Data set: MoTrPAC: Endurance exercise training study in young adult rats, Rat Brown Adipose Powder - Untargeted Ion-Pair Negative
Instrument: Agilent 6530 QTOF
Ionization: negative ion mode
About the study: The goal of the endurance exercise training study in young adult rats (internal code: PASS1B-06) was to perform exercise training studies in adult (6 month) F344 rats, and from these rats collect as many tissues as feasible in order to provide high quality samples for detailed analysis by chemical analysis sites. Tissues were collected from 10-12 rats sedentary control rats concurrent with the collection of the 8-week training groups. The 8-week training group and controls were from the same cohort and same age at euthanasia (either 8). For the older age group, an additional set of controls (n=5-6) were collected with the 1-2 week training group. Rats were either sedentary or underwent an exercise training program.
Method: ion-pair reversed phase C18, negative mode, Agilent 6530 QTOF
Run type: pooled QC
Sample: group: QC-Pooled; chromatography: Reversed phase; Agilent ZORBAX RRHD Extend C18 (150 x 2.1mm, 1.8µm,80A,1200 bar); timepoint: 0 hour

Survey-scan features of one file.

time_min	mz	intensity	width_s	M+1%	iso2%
6.75	1194.998	2.8e3	4	-	-
6.75	1134.970	2.8e3	5	37	-
6.75	1185.034	2.8e3	5	-	-
6.75	985.023	2.7e3	4	-	-
6.75	936.963	2.7e3	4	-	-
6.75	1132.965	2.4e3	5	-	-
6.75	1093.011	2.2e3	12	-	-
6.75	813.014	2.2e3	5	-	-
6.75	994.987	2.1e3	4	-	-
6.76	724.996	1.1e4	5	-	-
6.76	897.009	9.0e3	5	27	-
6.76	1097.020	8.8e3	5	32	11
6.76	918.991	8.4e3	5	23	-
6.76	752.994	5.2e3	7	-	-
6.76	464.926	4.2e3	6	26	-
6.76	940.973	3.9e3	7	48	-
6.76	288.943	3.3e3	5	-	-
6.76	250.974	3.2e3	4	-	-
6.76	494.047	3.2e3	8	-	-
6.76	916.997	2.7e3	4	-	-
6.76	1130.959	2.7e3	4	-	-
6.76	914.981	2.6e3	4	-	-
6.76	787.148	2.5e3	6	-	-
6.76	137.987	2.4e3	4	-	-
6.78	502.988	4.9e3	6	-	-
6.78	524.970	4.0e3	10	-	-
6.78	504.985	3.6e3	5	-	-
6.78	679.008	2.5e3	10	-	-
6.78	226.926	2.4e3	7	-	-
6.80	491.032	1.0e4	5	11	-
6.80	435.022	8.2e3	5	-	-
6.80	373.024	7.7e3	6	-	-
6.80	379.040	6.1e3	8	-	-
6.80	506.997	5.6e3	6	-	-
6.80	395.005	5.5e3	9	-	-
6.80	611.043	3.8e3	5	-	-
6.80	437.019	2.8e3	6	-	-
6.80	513.018	2.5e3	8	-	-
6.81	457.004	5.4e3	10	-	-
6.81	499.052	4.5e3	6	-	-
6.81	352.957	3.3e3	9	-	-
6.81	313.004	3.3e3	7	-	-
6.81	633.026	2.2e3	6	-	-
6.83	1092.009	7.9e3	4	-	-
6.83	543.077	7.8e3	6	23	-
6.83	957.971	7.8e3	4	-	-
6.83	445.047	4.7e3	7	-	-
6.83	561.050	3.2e3	5	-	-
6.83	477.008	3.1e3	7	-	-
6.83	434.349	3.1e3	5	-	-
6.83	583.031	2.9e3	6	-	-
6.85	1001.921	1.1e4	3	20	-
6.85	389.037	1.0e4	5	22	40
6.85	387.059	9.8e3	6	-	-
6.85	999.922	8.6e3	4	26	-
6.85	495.080	5.6e3	4	-	-
6.85	439.031	5.4e3	6	-	-
6.85	481.128	4.8e3	5	-	-
6.85	557.115	4.6e3	4	-	-
6.85	515.066	4.4e3	3	-	-
6.85	565.059	4.2e3	5	-	-
6.85	437.102	4.2e3	5	-	-
6.85	513.087	4.2e3	6	-	-
6.85	188.018	3.8e3	6	-	-
6.85	349.043	3.6e3	4	-	-
6.85	619.113	3.5e3	5	-	-
6.85	449.058	3.3e3	5	-	-
6.85	220.978	2.3e3	11	-	-
6.85	966.002	2.1e3	6	-	-
6.86	261.030	1.0e4	7	-	-
6.86	185.043	7.9e3	7	-	-
6.86	311.073	5.4e3	5	-	-
6.86	218.982	5.3e3	10	-	-
6.86	426.078	5.0e3	6	-	-
6.86	425.035	4.0e3	6	-	-
6.86	393.076	3.5e3	7	-	-
6.86	323.031	2.8e3	8	-	-
6.86	521.034	2.5e3	7	-	-
6.88	189.041	4.1e3	5	-	-
6.88	346.058	3.8e3	6	-	-
6.88	300.984	3.5e3	6	-	-
6.88	382.051	3.2e3	18	-	-
6.88	743.124	2.3e3	5	-	-
6.88	382.988	2.3e3	11	-	-
6.88	143.913	2.2e3	5	-	-
6.90	180.842	1.1e4	5	-	-
6.90	132.924	7.3e3	6	-	-
6.90	115.921	3.8e3	14	-	-
6.90	374.049	2.9e3	5	-	-
6.90	486.044	2.2e3	5	-	-
6.90	532.031	2.1e3	6	-	-
6.90	480.025	2.1e3	6	-	-
6.91	1087.020	8.1e3	6	32	-
6.91	489.054	5.2e3	5	-	-
6.91	324.007	5.1e3	7	-	-
6.91	544.032	3.4e3	4	-	-
6.91	321.088	3.3e3	7	-	-
6.93	338.032	9.4e3	6	-	-
6.93	248.021	9.3e3	6	-	-
6.93	467.074	7.5e3	6	-	-
6.93	406.010	7.4e3	6	-	-
6.93	79.958	5.7e3	7	-	-
6.93	330.024	4.8e3	5	-	-
6.93	263.988	4.7e3	4	-	-
6.93	412.028	3.7e3	6	-	-
6.93	423.985	3.3e3	6	-	-
6.93	534.251	3.1e3	5	-	-
6.93	488.012	2.9e3	6	-	-
6.93	530.002	2.7e3	9	-	-
6.93	106.981	2.5e3	7	-	-
6.93	560.304	2.3e3	5	-	-
6.93	571.001	2.3e3	6	-	-
6.93	513.015	2.3e3	6	-	-
6.93	399.976	2.2e3	13	-	-
6.93	390.109	2.1e3	6	-	-
6.95	533.051	7.1e3	5	-	-
6.95	555.034	6.7e3	7	-	-
6.95	281.959	5.8e3	4	-	-
6.95	577.015	3.5e3	6	-	-
6.95	285.978	3.2e3	6	-	-
6.95	283.955	3.0e3	6	-	-
6.95	324.086	2.4e3	8	-	-
6.95	479.966	2.4e3	7	-	-
6.95	700.254	2.3e3	4	-	-
6.95	465.952	2.3e3	6	-	-
6.96	733.061	9.8e3	6	20	16
6.96	455.146	8.8e3	5	-	-
6.96	755.042	8.4e3	6	-	-
6.96	372.047	7.7e3	6	-	-
6.96	403.978	3.7e3	11	-	-
6.96	667.083	3.3e3	6	-	-
6.96	477.128	2.9e3	4	-	-
6.96	394.029	2.5e3	9	-	-
6.96	689.064	2.4e3	7	-	-
6.96	381.999	2.3e3	5	-	-
6.96	739.080	2.1e3	6	-	-
6.98	701.114	3.6e3	5	35	-
6.98	777.026	3.1e3	6	-	-
6.98	521.985	2.9e3	6	-	-
6.98	124.008	2.8e3	8	-	-
6.98	460.134	2.6e3	4	-	-
6.98	560.020	2.5e3	10	-	-
6.98	409.991	2.3e3	13	-	-
6.98	386.090	2.2e3	4	-	-
6.98	677.137	2.1e3	4	-	-
7.00	310.102	6.4e3	6	-	-
7.00	780.177	5.3e3	6	41	-
7.00	110.986	4.7e3	7	-	-
7.00	304.982	3.7e3	6	-	-
7.00	507.972	2.6e3	10	-	-
7.00	392.106	2.4e3	7	-	-
7.00	399.980	2.2e3	14	-	-
7.00	444.078	2.1e3	5	-	-
7.01	290.959	5.4e3	10	-	-
7.01	318.047	2.9e3	6	-	-
7.01	485.979	2.6e3	9	-	-
7.01	390.932	2.5e3	16	-	-
7.03	283.998	9.4e3	5	-	-
7.03	140.084	6.9e3	6	-	-
7.03	372.960	5.3e3	11	-	-
7.03	296.974	4.1e3	11	-	-
7.03	266.076	3.4e3	8	-	-
7.03	378.068	2.8e3	5	-	-
7.03	282.042	2.5e3	6	-	-
7.03	356.087	2.4e3	4	-	-
7.05	269.051	4.9e3	6	-	-
7.05	288.058	4.5e3	6	-	-
7.05	342.062	2.6e3	5	-	-
7.05	464.013	2.1e3	6	-	-
7.06	291.077	5.6e3	6	-	-
7.06	117.929	2.9e3	12	-	-
7.06	454.962	2.8e3	12	-	-
7.06	237.950	2.2e3	11	-	-
7.08	374.992	5.6e3	15	-	-
7.08	432.981	3.7e3	18	-	-
7.08	598.957	3.5e3	9	-	-
7.08	440.961	3.3e3	10	36	-
7.08	282.958	3.0e3	9	-	-
7.08	715.130	2.7e3	6	46	-
7.08	360.071	2.6e3	8	-	-
7.08	218.008	2.4e3	11	-	-
7.10	505.001	8.1e3	8	16	-
7.10	498.985	6.5e3	10	-	-
7.10	358.948	3.9e3	12	-	-
7.10	516.956	3.7e3	14	40	-
7.10	400.980	3.6e3	14	-	-
7.10	456.995	3.4e3	12	-	-
7.10	347.012	3.2e3	9	-	-
7.10	425.977	2.5e3	17	-	-
7.10	356.993	2.5e3	15	-	-
7.10	258.992	2.4e3	16	-	-
7.10	458.922	2.2e3	5	-	-
7.11	422.998	1.1e4	10	-	-
7.11	463.013	6.2e3	11	-	-
7.11	480.985	6.0e3	10	22	42
7.11	387.026	5.8e3	10	-	-
7.11	143.992	4.7e3	9	-	-
7.11	587.004	4.0e3	7	-	-
7.11	474.967	3.8e3	11	-	-
7.11	100.934	3.8e3	10	-	-
